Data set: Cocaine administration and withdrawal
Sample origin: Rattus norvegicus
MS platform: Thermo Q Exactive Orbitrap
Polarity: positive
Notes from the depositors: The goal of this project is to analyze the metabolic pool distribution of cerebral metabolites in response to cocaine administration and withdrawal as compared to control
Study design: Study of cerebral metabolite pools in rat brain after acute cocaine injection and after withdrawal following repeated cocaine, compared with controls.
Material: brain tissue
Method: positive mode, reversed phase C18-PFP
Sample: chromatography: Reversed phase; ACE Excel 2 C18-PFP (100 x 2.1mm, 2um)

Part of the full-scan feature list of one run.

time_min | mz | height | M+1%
4.22 | 885.1 | 5.7e4 | 65
4.22 | 873.4 | 5.6e4 | -
4.22 | 853.2 | 4.8e4 | -
4.22 | 945.4 | 4.7e4 | -
4.22 | 960.9 | 4.6e4 | -
4.22 | 890.2 | 4.3e4 | 53
4.22 | 879.9 | 4.0e4 | 70
4.22 | 943.9 | 3.7e4 | -
4.22 | 987.5 | 3.5e4 | -
4.22 | 300.2 | 3.4e4 | -
4.22 | 212.3 | 3.4e4 | -
4.22 | 886.8 | 3.3e4 | -
4.22 | 462.1 | 3.3e4 | -
4.22 | 913.5 | 3.2e4 | -
4.23 | 950.4 | 7.2e4 | 71
4.23 | 935.2 | 7.0e4 | -
4.23 | 474.2 | 5.9e4 | 32
4.23 | 962.6 | 4.5e4 | -
4.23 | 825.0 | 3.9e4 | -
4.23 | 287.2 | 4.0e4 | -
4.23 | 863.3 | 3.8e4 | -
4.23 | 789.6 | 3.7e4 | 47
4.23 | 964.1 | 3.6e4 | -
4.23 | 935.9 | 3.6e4 | -
4.23 | 866.6 | 3.4e4 | 71
4.23 | 285.2 | 3.3e4 | -
4.23 | 967.0 | 3.3e4 | -
4.23 | 784.4 | 3.3e4 | -
4.24 | 938.0 | 1.0e5 | -
4.24 | 865.3 | 9.9e4 | -
4.24 | 286.2 | 9.1e4 | -
4.24 | 953.4 | 5.5e4 | 95
4.24 | 885.7 | 5.2e4 | -
4.24 | 824.0 | 4.4e4 | -
4.24 | 882.1 | 3.8e4 | -
4.24 | 818.0 | 3.7e4 | -
4.24 | 330.1 | 3.7e4 | -
4.24 | 929.3 | 3.3e4 | -
4.25 | 999.5 | 1.3e5 | -
4.25 | 937.5 | 9.9e4 | -
4.25 | 731.6 | 9.8e4 | 28
4.25 | 488.1 | 7.0e4 | 46
4.25 | 294.4 | 6.2e4 | -
4.25 | 495.4 | 4.9e4 | -
4.25 | 943.3 | 4.5e4 | -
4.25 | 917.5 | 3.3e4 | 87
4.26 | 999.2 | 9.8e4 | -
4.26 | 949.5 | 7.6e4 | -
4.26 | 482.3 | 5.2e4 | 29
4.26 | 476.6 | 4.7e4 | -
4.26 | 966.2 | 3.8e4 | -
4.27 | 497.1 | 6.8e4 | 29
4.27 | 493.4 | 4.3e4 | -
4.27 | 868.6 | 3.4e4 | -
4.28 | 502.8 | 7.7e4 | -
4.28 | 503.8 | 5.3e4 | -
4.28 | 918.0 | 3.4e4 | -
4.28 | 753.7 | 7.2e4 | 18
4.29 | 776.3 | 4.7e4 | -
4.29 | 517.5 | 3.3e4 | -
4.30 | 517.2 | 5.1e4 | -
4.30 | 983.7 | 3.8e4 | -
4.31 | 984.1 | 1.3e5 | 83
4.31 | 988.2 | 1.2e5 | -
4.31 | 993.4 | 8.2e4 | -
4.31 | 990.5 | 8.2e4 | -
4.31 | 971.2 | 8.0e4 | -
4.31 | 995.6 | 7.6e4 | -
4.31 | 992.4 | 5.5e4 | -
4.31 | 994.9 | 5.1e4 | -
4.31 | 998.0 | 3.8e4 | -
4.31 | 520.1 | 3.8e4 | -
4.32 | 974.3 | 8.4e4 | 71
4.32 | 526.6 | 7.6e4 | 16
4.32 | 989.6 | 7.5e4 | -
4.32 | 981.7 | 6.8e4 | -
4.32 | 976.6 | 6.7e4 | -
4.32 | 797.7 | 5.4e4 | -
4.32 | 998.6 | 4.6e4 | -
4.32 | 329.2 | 3.3e4 | -
4.32 | 307.2 | 9.3e4 | -
4.32 | 532.1 | 9.2e4 | -
4.32 | 539.5 | 6.6e4 | -
4.32 | 533.4 | 5.4e4 | -
4.32 | 308.2 | 3.3e4 | -
4.33 | 178.0 | 1.3e5 | -
4.34 | 546.9 | 5.8e4 | -
4.34 | 547.7 | 5.4e4 | -
4.34 | 541.1 | 6.9e4 | -
4.34 | 535.3 | 4.6e4 | -
4.34 | 554.2 | 4.3e4 | 38
4.34 | 967.0 | 4.0e4 | -
4.36 | 550.1 | 8.4e4 | -
4.36 | 953.8 | 6.3e4 | 57
4.36 | 961.0 | 3.4e4 | -
4.36 | 959.1 | 3.4e4 | -
4.36 | 561.4 | 7.7e4 | -
4.36 | 953.2 | 5.4e4 | -
4.36 | 555.7 | 5.1e4 | -
4.36 | 562.3 | 5.1e4 | -
